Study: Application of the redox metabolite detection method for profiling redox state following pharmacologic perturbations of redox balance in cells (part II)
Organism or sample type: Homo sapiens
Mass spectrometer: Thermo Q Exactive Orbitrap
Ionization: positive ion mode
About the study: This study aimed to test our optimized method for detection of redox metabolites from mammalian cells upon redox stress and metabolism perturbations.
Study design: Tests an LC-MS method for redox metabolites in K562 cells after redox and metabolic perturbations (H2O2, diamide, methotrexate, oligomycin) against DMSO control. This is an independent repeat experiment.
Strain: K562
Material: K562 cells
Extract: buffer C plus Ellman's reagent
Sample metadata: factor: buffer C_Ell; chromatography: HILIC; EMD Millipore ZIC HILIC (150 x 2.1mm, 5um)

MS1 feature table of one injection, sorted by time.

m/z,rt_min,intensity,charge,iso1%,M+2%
373.305,1.84,5.7e5,-,-,-
502.040,1.84,5.4e5,-,-,-
524.298,1.84,5.2e5,-,-,-
817.647,1.84,4.9e5,-,-,-
237.196,1.84,4.9e5,-,-,-
356.352,1.84,4.7e5,-,-,-
568.338,1.84,4.6e5,-,-,-
694.563,1.84,4.3e5,-,-,-
365.062,1.84,3.4e5,-,-,-
237.185,1.84,3.3e5,-,-,-
552.402,1.84,3.2e5,-,-,-
163.075,1.88,8.5e5,-,-,-
508.376,1.88,8.4e5,-,-,-
209.153,1.88,8.0e5,-,-,-
466.329,1.88,7.3e5,-,-,-
330.336,1.88,7.2e5,-,-,-
464.313,1.88,6.6e5,-,-,-
544.339,1.88,6.2e5,-,-,-
191.164,1.88,4.5e5,-,-,-
425.373,1.88,4.4e5,-,-,-
369.351,1.88,3.4e5,-,-,-
369.383,1.91,7.4e5,-,-,-
367.131,1.91,7.3e5,-,-,-
228.195,1.91,7.2e5,-,-,-
510.355,1.91,5.9e5,-,-,-
643.224,1.91,5.8e5,-,-,-
317.243,1.91,5.1e5,-,-,-
495.327,1.91,4.8e5,-,-,-
202.180,1.91,4.3e5,-,-,-
138.102,1.91,4.0e5,-,-,-
141.139,1.91,2.9e5,-,-,-
219.122,1.95,8.8e5,-,-,-
142.032,1.98,9.7e5,-,-,-
91.053,1.98,8.8e5,-,-,-
468.308,1.98,8.5e5,-,-,-
399.357,1.98,8.0e5,-,-,-
464.283,1.98,5.8e5,-,-,-
251.185,1.98,4.2e5,-,-,-
251.000,1.98,3.1e5,-,-,-
520.335,2.02,7.3e5,-,-,-
494.141,2.02,6.9e5,-,-,-
393.158,2.02,6.6e5,-,-,-
532.084,2.02,6.4e5,-,-,-
438.169,2.02,6.2e5,-,-,-
161.039,2.02,5.6e5,-,-,-
95.040,2.02,4.8e5,-,-,-
217.064,2.02,4.7e5,-,-,-
476.306,2.05,7.8e5,-,-,-
240.232,2.05,7.1e5,-,-,-
167.154,2.05,5.0e5,-,-,-
230.247,2.05,4.8e5,-,-,-
120.081,2.05,4.3e5,-,-,-
115.123,2.05,3.6e5,-,-,-
347.036,2.05,2.8e5,-,-,-
423.288,2.05,2.5e5,-,-,-
87.734,2.05,1.8e5,-,-,-
226.180,2.09,8.1e5,-,-,-
432.310,2.09,7.0e5,-,-,-
244.190,2.09,6.9e5,-,-,-
414.299,2.09,5.4e5,-,-,-
274.274,2.09,5.3e5,-,-,-
796.616,2.09,4.5e5,-,-,-
300.289,2.09,4.1e5,-,-,-
686.229,2.09,4.0e5,-,-,-
706.585,2.09,3.9e5,-,-,-
289.248,2.09,2.9e5,-,-,-
308.170,2.09,2.7e5,-,-,-
78.286,2.09,2.4e5,-,-,-
141.139,2.09,2.4e5,-,-,-
496.380,2.09,2.4e5,-,-,-
123.092,2.09,2.3e5,-,-,-
798.633,2.09,2.3e5,-,-,-
327.201,2.12,4.8e5,-,-,-
185.165,2.12,4.3e5,-,-,-
138.103,2.12,4.3e5,-,-,-
221.165,2.12,3.7e5,-,-,-
725.529,2.12,3.3e5,-,-,-
249.185,2.12,2.9e5,-,-,-
102.128,2.12,2.8e5,-,-,-
801.618,2.12,2.2e5,-,-,-
372.259,2.16,5.2e5,-,-,-
437.345,2.16,3.4e5,-,-,-
302.305,2.16,2.6e5,-,-,-
193.143,2.16,2.5e5,-,-,-
142.123,2.16,1.6e5,-,-,-
674.510,2.16,1.6e5,-,-,-
184.181,2.20,7.2e5,-,-,-
219.112,2.20,3.8e5,-,-,-
172.133,2.20,2.4e5,-,-,-
815.690,2.20,2.3e5,-,-,-
351.100,2.20,2.1e5,-,-,-
125.000,2.20,1.8e5,-,-,-
680.512,2.20,1.6e5,-,-,-
222.031,2.23,8.2e5,-,-,-
757.555,2.23,4.1e5,-,-,-
396.158,2.23,4.0e5,-,-,-
374.170,2.23,3.8e5,-,-,-
202.086,2.23,3.5e5,-,-,-
419.228,2.23,2.8e5,-,-,-
285.200,2.23,2.4e5,-,-,-
356.279,2.23,2.3e5,-,-,-
843.663,2.23,2.2e5,-,-,-
619.162,2.23,2.2e5,-,-,-
313.175,2.23,1.7e5,-,-,-
717.590,2.23,1.7e5,-,-,-
868.675,2.23,1.3e5,-,-,-
100.112,2.23,1.2e5,-,-,-
87.735,2.23,1.0e5,-,-,-
196.097,2.27,5.1e5,-,-,-
262.128,2.27,3.2e5,-,-,-
442.037,2.27,2.4e5,-,-,-
862.276,2.27,1.2e5,-,-,-
308.206,2.27,9.9e4,-,-,-
454.109,2.30,7.3e5,-,-,-
204.123,2.30,1.5e5,-,-,-
119.086,2.30,1.4e5,-,-,-
105.037,2.34,7.1e5,-,-,-
732.606,2.34,2.8e5,-,-,-
199.169,2.34,1.3e5,-,-,-
198.128,2.34,1.3e5,-,-,-
225.160,2.34,1.3e5,-,-,-
194.118,2.34,1.2e5,-,-,-
376.060,2.34,9.2e4,-,-,-
212.149,2.38,3.9e5,-,-,-
177.112,2.38,2.5e5,-,-,-
214.091,2.38,2.4e5,-,-,-
296.135,2.38,1.9e5,-,-,-
239.066,2.38,1.9e5,-,-,-
817.647,2.38,1.9e5,-,-,-
725.557,2.38,1.8e5,-,-,-
133.086,2.38,1.3e5,-,-,-
737.580,2.38,1.3e5,-,-,-
145.170,2.38,1.3e5,-,-,-
136.022,2.38,1.1e5,-,-,-
98.984,2.38,1.1e5,-,-,-
308.069,2.41,3.2e5,-,-,-
360.362,2.41,2.7e5,-,-,-
536.165,2.41,2.3e5,-,-,-
87.623,2.41,1.9e5,-,-,-
760.675,2.41,1.9e5,-,-,-
144.048,2.41,1.8e5,-,-,-
759.633,2.41,1.6e5,-,-,-
339.345,2.41,1.4e5,-,-,-
462.146,2.41,1.2e5,-,-,-
728.519,2.41,1.1e5,-,-,-
733.588,2.41,1.0e5,-,-,-
179.107,2.41,9.2e4,-,-,-
78.286,2.41,9.0e4,-,-,-
800.651,2.41,8.8e4,-,-,-
799.602,2.41,7.4e4,-,-,-
123.092,2.45,2.5e5,-,-,-
267.145,2.45,2.5e5,-,-,-
158.118,2.45,1.8e5,-,-,-
432.107,2.45,1.5e5,-,-,-
161.096,2.45,1.5e5,-,-,-
179.082,2.45,1.4e5,-,-,-
84.510,2.45,1.2e5,-,-,-
211.200,2.45,7.8e4,-,-,-
127.039,2.48,7.9e5,-,-,-
167.081,2.48,2.7e5,-,-,-
131.162,2.48,1.9e5,-,-,-
169.134,2.48,1.9e5,-,-,-
428.373,2.48,1.7e5,-,-,-
214.107,2.48,1.4e5,-,-,-
610.183,2.48,1.2e5,-,-,-
529.357,2.48,1.1e5,-,-,-
154.990,2.48,8.9e4,-,-,-
722.509,2.48,8.2e4,-,-,-
125.107,2.52,5.7e5,-,-,-
197.081,2.52,5.2e5,-,-,-
208.097,2.52,1.2e5,-,-,-
126.103,2.52,9.4e4,-,-,-
294.054,2.52,8.8e4,-,-,-
183.149,2.52,8.4e4,-,-,-
332.331,2.56,5.9e5,-,-,-
181.026,2.56,2.4e5,-,-,-
138.066,2.56,1.5e5,-,-,-
193.002,2.56,1.5e5,-,-,-
460.269,2.56,1.3e5,-,-,-
312.326,2.56,1.1e5,-,-,-
211.180,2.56,1.1e5,-,-,-
216.123,2.56,1.0e5,-,-,-
172.097,2.56,9.6e4,-,-,-
272.294,2.56,8.1e4,-,-,-
402.357,2.59,5.5e5,-,-,-
372.065,2.59,2.8e5,-,-,-
620.435,2.59,1.3e5,-,-,-
183.078,2.59,1.2e5,-,-,-
142.123,2.59,1.2e5,-,-,-
147.092,2.59,1.2e5,-,-,-
119.090,2.59,9.9e4,-,-,-
368.424,2.59,9.9e4,-,-,-
462.146,2.59,8.5e4,-,-,-
138.091,2.59,8.4e4,-,-,-
172.152,2.59,8.3e4,-,-,-
415.211,2.59,6.5e4,-,-,-
361.365,2.59,6.4e4,-,-,-
125.071,2.63,3.3e5,-,-,-
76.039,2.63,1.4e5,-,-,-
203.183,2.63,9.6e4,-,-,-
